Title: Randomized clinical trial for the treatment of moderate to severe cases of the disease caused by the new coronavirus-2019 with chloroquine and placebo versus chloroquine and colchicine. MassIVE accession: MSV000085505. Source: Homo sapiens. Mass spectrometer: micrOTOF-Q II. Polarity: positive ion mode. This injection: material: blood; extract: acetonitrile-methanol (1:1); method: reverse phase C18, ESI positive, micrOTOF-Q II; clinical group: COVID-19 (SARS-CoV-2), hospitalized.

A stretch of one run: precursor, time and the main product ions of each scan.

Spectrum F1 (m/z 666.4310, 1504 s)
- 662.075 <8>
- 653.409 <11>
- 650.415 <29>
- 649.418 <86>
- 648.411 <37>
- 646.434 <8>
- 635.905 <8>
- 631.476 <14>
- 622.436 <14>
- 621.424 <37>
- 607.382 <9>
- 606.398 <18>
- 593.416 <12>
- 569.325 <14>
- 564.352 <8>
- 550.330 <22>
- 538.340 <15>
- 537.339 <100>
- 493.352 <9>
- 491.377 <8>
- 480.272 <10>
- 478.349 <11>
- 439.221 <10>
- 438.215 <9>
- 349.256 <10>
- 341.112 <15>
- 310.158 <21>
- 95.080 <8>

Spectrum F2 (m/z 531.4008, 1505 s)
- 495.316 <13>
- 482.185 <13>
- 474.302 <17>
- 431.336 <15>
- 404.267 <9>
- 398.848 <12>
- 392.291 <10>
- 390.410 <8>
- 390.269 <26>
- 389.440 <15>
- 389.255 <92>
- 371.167 <13>
- 347.201 <9>
- 346.210 <29>
- 345.203 <83>
- 325.310 <18>
- 293.179 <7>
- 292.231 <9>
- 291.195 <30>
- 273.242 <14>
- 273.183 <17>
- 123.005 <23>
- 121.095 <15>
- 106.000 <11>
- 104.998 <100>
- 103.102 <13>
- 103.012 <17>
- 101.066 <14>

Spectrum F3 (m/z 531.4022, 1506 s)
- 529.311 <9>
- 487.226 <9>
- 431.415 <9>
- 408.362 <10>
- 404.311 <8>
- 393.280 <11>
- 391.282 <16>
- 390.261 <30>
- 389.266 <92>
- 383.191 <11>
- 371.243 <10>
- 363.299 <15>
- 359.204 <10>
- 347.191 <10>
- 346.192 <20>
- 345.209 <75>
- 345.086 <9>
- 335.159 <13>
- 329.263 <12>
- 275.207 <14>
- 273.188 <14>
- 125.090 <13>
- 117.064 <14>
- 105.999 <17>
- 104.996 <100>
- 102.135 <12>
- 94.072 <13>
- 93.058 <12>

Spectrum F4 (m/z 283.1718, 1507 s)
- 253.046 <79>
- 215.842 <100>
- 165.070 <70>
- 125.013 <77>
- 118.063 <85>
- 117.061 <79>
- 89.053 <74>

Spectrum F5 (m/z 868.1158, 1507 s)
- 823.508 <41>
- 792.602 <37>
- 769.488 <32>
- 766.534 <45>
- 765.704 <28>
- 764.518 <28>
- 743.524 <31>
- 720.520 <29>
- 689.436 <29>
- 662.457 <28>
- 649.548 <35>
- 649.404 <34>
- 620.976 <36>
- 592.364 <49>
- 591.389 <100>
- 553.400 <46>
- 500.303 <29>
- 477.308 <38>
- 475.263 <31>
- 437.219 <36>
- 418.247 <42>
- 395.259 <36>
- 345.714 <44>
- 331.250 <29>
- 324.000 <30>
- 287.182 <37>
- 159.131 <28>
- 97.048 <37>

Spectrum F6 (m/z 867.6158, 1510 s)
- 773.603 <51>
- 760.537 <86>
- 708.465 <74>
- 707.464 <90>
- 705.479 <45>
- 702.489 <86>
- 668.453 <47>
- 649.401 <100>
- 644.453 <58>
- 553.042 <63>
- 533.328 <64>
- 527.351 <57>
- 508.684 <45>
- 493.323 <83>
- 475.291 <70>
- 471.325 <44>
- 457.245 <45>
- 454.318 <58>
- 430.348 <47>
- 417.232 <48>
- 412.266 <61>
- 381.278 <55>
- 377.254 <47>
- 342.731 <45>
- 321.718 <49>
- 316.197 <60>
- 292.216 <60>
- 284.698 <49>

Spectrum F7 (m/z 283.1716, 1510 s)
- 257.073 <93>
- 241.072 <93>
- 146.983 <33>
- 139.007 <77>
- 117.074 <100>
- 104.057 <77>

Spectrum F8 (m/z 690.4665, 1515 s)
- 690.464 <100>
- 688.664 <1>
- 688.466 <5>
- 676.444 <1>
- 674.536 <1>
- 642.933 <1>
- 640.569 <1>
- 627.512 <1>
- 522.414 <1>
- 520.397 <1>
- 507.385 <2>
- 503.292 <2>
- 479.243 <1>
- 476.323 <1>
- 465.342 <1>
- 383.134 <1>
- 371.119 <1>
- 370.881 <1>
- 366.355 <1>
- 290.048 <2>
- 289.867 <1>
- 268.002 <1>
- 263.242 <1>
- 184.067 <3>
- 124.996 <12>
- 105.113 <1>
- 98.977 <2>
- 95.077 <1>

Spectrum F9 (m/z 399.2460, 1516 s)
- 363.415 <18>
- 343.115 <52>
- 341.037 <46>
- 339.328 <79>
- 327.200 <62>
- 309.162 <72>
- 303.755 <41>
- 300.143 <100>
- 299.360 <15>
- 299.142 <74>
- 299.014 <15>
- 296.235 <61>
- 295.204 <38>
- 277.210 <16>
- 127.930 <13>
- 105.070 <36>

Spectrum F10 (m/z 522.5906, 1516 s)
- 522.593 <100>
- 520.610 <2>
- 519.982 <2>
- 507.433 <2>
- 505.772 <2>
- 497.811 <2>
- 496.814 <1>
- 434.332 <2>
- 403.867 <2>
- 396.330 <1>
- 385.189 <5>
- 383.427 <1>
- 373.330 <1>
- 368.352 <2>
- 327.193 <3>
- 322.110 <2>
- 313.318 <1>
- 312.136 <3>
- 310.278 <2>
- 298.351 <11>
- 296.301 <3>
- 287.182 <2>
- 283.256 <2>
- 271.336 <2>
- 271.077 <1>
- 270.312 <3>
- 267.062 <1>
- 157.981 <1>

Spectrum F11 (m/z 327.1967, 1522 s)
- 290.751 <4>
- 289.056 <20>
- 283.176 <100>
- 281.092 <61>
- 280.097 <27>
- 195.245 <7>
- 195.094 <23>

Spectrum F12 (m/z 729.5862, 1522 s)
- 729.583 <100>
- 727.468 <12>
- 714.439 <7>
- 712.633 <4>
- 712.526 <5>
- 711.548 <10>
- 647.443 <5>
- 632.406 <6>
- 611.954 <6>
- 590.503 <5>
- 548.389 <13>
- 547.310 <19>
- 543.278 <5>
- 537.287 <6>
- 518.365 <6>
- 495.429 <6>
- 413.324 <4>
- 406.342 <5>
- 406.012 <5>
- 363.298 <4>
- 351.258 <4>
- 286.076 <6>
- 285.064 <7>
- 188.819 <7>
- 184.106 <5>
- 139.069 <5>
- 127.041 <5>
- 119.076 <4>

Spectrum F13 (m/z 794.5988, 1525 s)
- 794.591 <100>
- 792.960 <5>
- 781.508 <6>
- 780.456 <6>
- 751.383 <5>
- 738.449 <10>
- 737.450 <45>
- 706.955 <6>
- 674.615 <5>
- 605.536 <5>
- 575.498 <6>
- 551.461 <5>
- 529.380 <6>
- 519.403 <7>
- 488.841 <8>
- 482.353 <7>
- 478.836 <6>
- 453.336 <9>
- 412.315 <8>
- 397.095 <8>
- 367.122 <5>
- 349.240 <5>
- 291.214 <7>
- 284.741 <9>
- 184.075 <8>
- 162.948 <7>
- 117.083 <7>
- 104.101 <6>

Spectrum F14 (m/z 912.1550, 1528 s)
- 877.612 <15>
- 823.565 <14>
- 819.548 <20>
- 796.478 <12>
- 780.540 <100>
- 765.453 <11>
- 747.477 <14>
- 739.110 <15>
- 738.493 <16>
- 661.440 <12>
- 649.521 <22>
- 601.349 <21>
- 598.445 <17>
- 575.506 <37>
- 533.314 <15>
- 532.377 <14>
- 505.301 <18>
- 485.355 <23>
- 443.245 <17>
- 415.214 <12>
- 389.754 <28>
- 371.245 <22>
- 337.229 <10>
- 316.702 <33>
- 291.189 <24>
- 273.176 <25>
- 148.892 <15>
- 116.104 <53>

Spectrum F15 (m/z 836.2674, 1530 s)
- 821.526 <33>
- 780.752 <44>
- 703.508 <34>
- 702.454 <59>
- 649.391 <35>
- 645.468 <44>
- 614.921 <32>
- 592.365 <40>
- 582.874 <36>
- 554.893 <34>
- 471.328 <33>
- 465.332 <34>
- 447.289 <34>
- 436.292 <34>
- 435.294 <46>
- 429.268 <58>
- 410.294 <67>
- 392.328 <35>
- 331.239 <38>
- 322.732 <44>
- 320.748 <41>
- 316.757 <40>
- 287.179 <56>
- 284.703 <34>
- 282.707 <40>
- 262.202 <35>
- 117.081 <34>
- 115.076 <100>

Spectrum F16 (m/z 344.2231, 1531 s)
- 342.404 <10>
- 334.750 <5>
- 332.184 <4>
- 329.225 <9>
- 328.206 <8>
- 328.046 <6>
- 327.201 <100>
- 326.403 <4>
- 302.140 <6>
- 299.308 <5>
- 298.294 <4>
- 283.177 <22>
- 133.080 <23>
- 132.948 <6>
- 130.149 <4>

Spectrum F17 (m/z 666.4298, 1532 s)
- 666.427 <11>
- 664.419 <14>
- 653.400 <10>
- 650.448 <38>
- 649.425 <67>
- 648.644 <11>
- 648.408 <10>
- 636.423 <12>
- 622.432 <24>
- 621.445 <31>
- 619.223 <10>
- 618.161 <10>
- 609.343 <10>
- 606.378 <27>
- 550.359 <28>
- 538.335 <39>
- 537.332 <100>
- 478.319 <23>
- 472.207 <11>
- 425.222 <13>
- 395.271 <10>
- 367.108 <9>
- 349.240 <10>
- 341.124 <12>
- 282.126 <11>
- 256.189 <13>
- 125.000 <16>
- 91.053 <11>

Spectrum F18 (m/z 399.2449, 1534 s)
- 365.292 <57>
- 364.088 <43>
- 357.124 <52>
- 354.267 <48>
- 299.144 <53>
- 290.069 <50>
- 277.218 <100>
- 174.125 <33>
- 119.077 <34>
- 113.899 <10>
- 113.092 <24>
- 91.046 <60>

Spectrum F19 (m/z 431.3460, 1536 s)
- 431.349 <100>
- 429.335 <15>
- 416.313 <8>
- 415.277 <9>
- 414.350 <18>
- 413.324 <7>
- 403.342 <21>
- 402.911 <6>
- 389.137 <7>
- 385.259 <9>
- 327.198 <13>
- 320.243 <7>
- 318.243 <6>
- 318.082 <6>
- 309.229 <10>
- 307.198 <7>
- 303.224 <9>
- 302.271 <7>
- 293.211 <10>
- 291.220 <10>
- 158.967 <11>
- 148.119 <8>
- 137.067 <12>
- 123.073 <10>
- 119.086 <13>
- 109.090 <11>
- 106.859 <6>
- 95.083 <21>

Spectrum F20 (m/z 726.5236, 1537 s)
- 726.516 <100>
- 724.464 <8>
- 712.491 <7>
- 711.541 <6>
- 683.519 <6>
- 682.657 <5>
- 682.469 <61>
- 681.647 <8>
- 681.468 <60>
- 669.340 <9>
- 620.345 <8>
- 590.208 <6>
- 586.521 <6>
- 563.377 <6>
- 562.357 <6>
- 548.408 <14>
- 547.391 <11>
- 483.362 <6>
- 413.313 <8>
- 392.279 <6>
- 390.276 <5>
- 365.301 <5>
- 341.355 <6>
- 295.295 <7>
- 125.015 <5>
- 123.116 <6>
- 119.081 <73>
- 111.106 <6>

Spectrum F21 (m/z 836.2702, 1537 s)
- 818.570 <42>
- 765.487 <58>
- 731.523 <36>
- 703.523 <33>
- 647.361 <38>
- 645.472 <35>
- 644.438 <44>
- 563.381 <34>
- 555.391 <39>
- 538.384 <34>
- 533.364 <68>
- 505.854 <43>
- 472.313 <33>
- 407.812 <43>
- 407.286 <44>
- 400.784 <49>
- 349.234 <40>
- 337.216 <34>
- 324.184 <46>
- 314.225 <38>
- 308.240 <61>
- 293.706 <45>
- 291.198 <39>
- 287.178 <44>
- 286.718 <41>
- 286.010 <49>
- 285.211 <47>
- 115.073 <100>

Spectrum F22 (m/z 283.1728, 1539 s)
- 256.074 <100>
- 248.142 <32>
- 179.031 <32>
- 177.107 <75>
- 168.046 <70>
- 133.090 <45>
- 125.018 <70>
- 118.059 <91>
- 100.012 <40>
- 89.051 <51>

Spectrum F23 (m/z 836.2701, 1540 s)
- 820.653 <40>
- 800.582 <38>
- 707.453 <35>
- 702.483 <53>
- 642.423 <34>
- 623.949 <37>
- 613.478 <35>
- 594.913 <35>
- 592.345 <35>
- 528.385 <34>
- 515.330 <35>
- 462.313 <34>
- 412.279 <49>
- 409.792 <44>
- 400.764 <51>
- 395.271 <49>
- 351.747 <34>
- 351.258 <38>
- 349.348 <42>
- 342.780 <44>
- 337.225 <47>
- 322.742 <39>
- 322.190 <42>
- 320.238 <40>
- 290.719 <54>
- 284.723 <45>
- 282.201 <49>
- 115.069 <100>

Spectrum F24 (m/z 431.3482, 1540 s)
- 431.343 <100>
- 429.508 <12>
- 429.323 <11>
- 422.279 <5>
- 415.243 <16>
- 413.388 <15>
- 375.285 <11>
- 374.328 <15>
- 373.291 <17>
- 365.301 <18>
- 353.209 <17>
- 347.185 <9>
- 338.345 <4>
- 335.272 <10>
- 313.214 <18>
- 307.306 <14>
- 297.232 <15>
- 284.218 <21>
- 197.882 <15>
- 167.071 <17>
- 151.071 <19>
- 133.077 <15>
- 129.043 <10>
- 110.923 <6>
- 109.058 <15>

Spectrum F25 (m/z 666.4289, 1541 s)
- 651.681 <13>
- 650.419 <37>
- 649.423 <100>
- 648.405 <20>
- 647.445 <33>
- 622.425 <28>
- 621.420 <48>
- 611.389 <14>
- 606.441 <21>
- 570.350 <12>
- 569.330 <48>
- 550.332 <15>
- 538.344 <17>
- 537.333 <51>
- 510.331 <12>
- 493.344 <12>
- 478.328 <35>
- 471.309 <12>
- 425.205 <21>
- 410.172 <12>
- 395.256 <15>
- 341.146 <16>
- 310.166 <20>
- 297.106 <16>
- 285.221 <11>
- 173.083 <12>
- 117.092 <13>
- 104.143 <14>

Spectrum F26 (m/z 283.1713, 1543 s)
- 122.989 <58>
- 113.015 <100>
- 108.400 <30>
- 93.254 <30>

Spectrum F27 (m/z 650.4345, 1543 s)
- 650.435 <100>
- 648.411 <11>
- 634.490 <2>
- 631.491 <2>
- 617.506 <2>
- 614.582 <2>
- 613.480 <4>
- 539.776 <3>
- 506.354 <2>
- 470.267 <2>
- 412.192 <2>
- 395.195 <2>
- 338.294 <2>
- 337.270 <5>
- 320.857 <2>
- 310.292 <3>
- 309.273 <3>
- 308.310 <2>
- 277.200 <2>
- 184.073 <3>
- 125.997 <4>
- 125.000 <8>
- 109.101 <2>
- 104.106 <4>
- 98.975 <5>
- 95.082 <2>
- 91.049 <2>
- 86.087 <2>

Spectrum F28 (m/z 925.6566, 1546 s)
- 911.518 <45>
- 893.477 <40>
- 881.563 <52>
- 876.656 <29>
- 824.552 <37>
- 791.582 <34>
- 782.386 <35>
- 766.454 <32>
- 765.523 <56>
- 760.558 <39>
- 707.458 <54>
- 650.397 <34>
- 649.415 <47>
- 591.353 <100>
- 573.380 <31>
- 533.473 <46>
- 533.317 <55>
- 489.345 <28>
- 487.306 <30>
- 475.349 <39>
- 417.218 <30>
- 371.331 <37>
- 349.246 <42>
- 287.173 <37>
- 184.896 <34>
- 117.098 <30>
- 115.074 <33>
- 97.062 <44>

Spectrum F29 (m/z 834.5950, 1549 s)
- 834.595 <100>
- 819.580 <25>
- 761.533 <28>
- 760.531 <23>
- 702.484 <29>
- 700.469 <28>
- 644.461 <30>
- 642.421 <38>
- 586.409 <34>
- 569.365 <24>
- 533.384 <27>
- 529.351 <28>
- 528.362 <34>
- 496.859 <24>
- 493.314 <29>
- 438.798 <45>
- 412.298 <29>
- 407.292 <31>
- 400.807 <27>
- 389.950 <26>
- 389.282 <37>
- 319.199 <36>
- 313.728 <25>
- 308.235 <42>
- 292.222 <36>
- 291.208 <37>
- 117.086 <70>
- 115.073 <85>

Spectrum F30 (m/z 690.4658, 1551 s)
- 690.460 <100>
- 688.453 <12>
- 671.471 <2>
- 655.659 <2>
- 626.415 <2>
- 504.422 <2>
- 504.310 <2>
- 503.322 <2>
- 460.258 <2>
- 455.306 <2>
- 454.376 <2>
- 436.288 <2>
- 435.293 <2>
- 434.204 <2>
- 430.380 <2>
- 390.268 <2>
- 373.098 <2>
- 355.769 <2>
- 309.180 <2>
- 308.356 <2>
- 290.714 <2>
- 287.068 <2>
- 254.878 <2>
- 249.987 <2>
- 125.000 <7>
- 105.109 <2>
- 104.099 <2>
- 101.057 <2>

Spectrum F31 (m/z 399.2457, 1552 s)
- 397.488 <22>
- 383.330 <5>
- 379.296 <27>
- 363.234 <23>
- 357.117 <22>
- 300.159 <24>
- 299.157 <100>
- 297.219 <15>
- 295.227 <31>
- 277.211 <57>
- 276.100 <13>
- 124.120 <29>
- 119.083 <22>
- 107.081 <25>
- 98.987 <32>

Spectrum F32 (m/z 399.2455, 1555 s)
- 397.374 <41>
- 390.987 <12>
- 381.311 <48>
- 378.815 <44>
- 367.332 <31>
- 365.304 <100>
- 343.256 <42>
- 338.221 <49>
- 327.094 <34>
- 311.287 <30>
- 295.212 <49>
- 285.211 <48>
- 278.211 <25>
- 277.238 <68>
- 276.901 <14>
- 157.140 <32>
- 147.115 <42>
- 125.055 <51>
- 121.106 <44>
- 106.855 <9>

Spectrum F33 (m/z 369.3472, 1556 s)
- 367.171 <29>
- 366.278 <8>
- 353.232 <12>
- 352.842 <6>
- 319.194 <16>
- 300.709 <7>
- 288.261 <30>
- 287.275 <50>
- 275.262 <26>
- 259.254 <4>
- 257.213 <23>
- 161.127 <32>
- 145.124 <19>
- 142.981 <8>
- 119.082 <13>
- 109.103 <45>
- 107.082 <48>
- 105.062 <100>
- 97.089 <18>
- 95.083 <53>
- 93.082 <22>
- 92.045 <35>
- 91.045 <12>

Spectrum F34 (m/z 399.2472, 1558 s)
- 397.323 <42>
- 369.110 <14>
- 365.292 <39>
- 357.143 <64>
- 307.701 <10>
- 303.234 <30>
- 299.166 <100>
- 298.678 <10>
- 295.224 <38>
- 278.125 <6>
- 277.218 <34>
- 266.173 <30>
- 265.035 <37>
- 240.267 <5>
- 200.840 <11>
- 123.127 <43>
- 119.088 <47>
- 107.089 <37>
- 98.978 <79>
- 95.080 <35>

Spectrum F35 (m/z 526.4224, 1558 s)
- 524.590 <26>
- 524.171 <13>
- 523.600 <41>
- 523.374 <10>
- 510.428 <8>
- 509.486 <10>
- 476.560 <7>
- 462.371 <10>
- 461.426 <7>
- 448.346 <7>
- 429.357 <10>
- 427.362 <6>
- 415.088 <10>
- 381.374 <11>
- 371.228 <8>
- 357.245 <10>
- 355.364 <8>
- 345.301 <9>
- 329.197 <7>
- 328.699 <6>
- 328.195 <11>
- 328.048 <5>
- 327.199 <100>
- 320.824 <7>
- 313.301 <11>
- 311.688 <11>
- 285.781 <8>
- 67.940 <8>

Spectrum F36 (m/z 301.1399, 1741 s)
- 301.136 <100>
- 278.008 <2>
- 211.910 <1>
- 184.204 <2>
- 139.966 <1>

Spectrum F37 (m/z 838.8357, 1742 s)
- 432.912 <21>
- 431.914 <44>
- 430.910 <100>
- 363.927 <6>
- 362.919 <9>
- 295.942 <5>
- 294.937 <15>

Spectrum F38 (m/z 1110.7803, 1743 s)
- 974.789 <4>
- 840.832 <4>
- 839.828 <7>
- 838.830 <58>
- 770.842 <3>
- 703.856 <3>
- 702.861 <29>
- 634.860 <5>
- 566.883 <36>
- 431.904 <7>
- 430.909 <100>
- 362.922 <9>
- 294.937 <16>
- 158.963 <11>

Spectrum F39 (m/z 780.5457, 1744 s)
- 780.540 <100>
- 776.107 <1>
- 722.482 <4>
- 721.466 <12>
- 684.542 <1>
- 648.383 <1>
- 644.604 <1>
- 621.029 <3>
- 598.492 <2>
- 597.578 <1>
- 597.443 <1>
- 575.480 <2>
- 511.829 <1>
- 510.859 <4>
- 478.321 <1>
- 474.894 <1>
- 466.867 <2>
- 465.233 <2>
- 416.213 <1>
- 313.259 <2>
- 306.911 <1>
- 294.919 <2>
- 287.960 <1>
- 146.977 <6>
- 109.096 <4>
- 107.076 <2>
- 96.075 <1>
- 95.075 <1>

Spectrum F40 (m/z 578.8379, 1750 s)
- 551.908 <15>
- 534.683 <7>
- 533.855 <25>
- 531.873 <28>
- 530.220 <11>
- 514.839 <16>
- 509.766 <20>
- 502.325 <11>
- 490.869 <13>
- 456.831 <10>
- 454.339 <8>
- 450.851 <13>
- 444.879 <23>
- 442.926 <16>
- 439.865 <6>
- 428.383 <14>
- 398.874 <13>
- 371.876 <19>
- 368.957 <12>
- 349.914 <17>
- 342.177 <19>
- 308.879 <10>
- 306.883 <39>
- 302.131 <18>
- 301.134 <100>
- 260.947 <25>
- 199.172 <17>
- 115.957 <13>

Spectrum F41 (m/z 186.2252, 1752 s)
- 139.984 <12>
- 130.979 <23>
- 130.157 <39>
- 129.963 <13>
- 127.972 <17>
- 118.977 <25>
- 116.967 <100>
- 100.094 <8>
- 99.959 <19>
- 97.970 <17>
- 92.951 <3>

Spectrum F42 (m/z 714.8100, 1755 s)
- 712.439 <14>
- 631.805 <11>
- 628.814 <15>
- 620.856 <16>
- 619.865 <10>
- 617.865 <14>
- 581.789 <18>
- 580.831 <28>
- 579.824 <20>
- 579.398 <12>
- 578.836 <100>
- 577.856 <10>
- 576.839 <62>
- 575.852 <12>
- 556.792 <10>
- 529.407 <16>
- 510.858 <15>
- 444.877 <17>
- 443.885 <19>
- 443.010 <10>
- 442.870 <10>
- 440.904 <11>
- 436.859 <10>
- 430.892 <26>
- 362.926 <13>
- 357.143 <16>
- 349.799 <12>
- 158.954 <24>

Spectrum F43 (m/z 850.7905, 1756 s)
- 827.766 <15>
- 716.832 <6>
- 708.333 <13>
- 689.285 <8>
- 659.321 <15>
- 642.530 <13>
- 623.785 <8>
- 621.847 <12>
- 581.837 <49>
- 580.837 <100>
- 580.623 <4>
- 580.066 <18>
- 579.846 <24>
- 578.843 <46>
- 577.509 <10>
- 576.987 <5>
- 445.867 <20>
- 444.877 <23>
- 431.206 <6>
- 430.828 <5>
- 430.095 <8>
- 308.290 <7>
- 158.964 <19>

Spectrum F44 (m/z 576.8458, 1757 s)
- 554.918 <11>
- 537.499 <12>
- 535.873 <14>
- 534.893 <9>
- 533.845 <10>
- 533.405 <9>
- 531.844 <10>
- 506.860 <12>
- 495.827 <10>
- 490.876 <13>
- 477.322 <11>
- 463.069 <9>
- 440.858 <17>
- 437.861 <15>
- 435.880 <8>
- 399.861 <31>
- 398.859 <12>
- 361.887 <14>
- 341.895 <9>
- 332.957 <9>
- 330.046 <11>
- 304.960 <12>
- 302.141 <17>
- 301.133 <100>
- 298.269 <11>
- 274.070 <12>
- 158.956 <9>
- 117.954 <12>
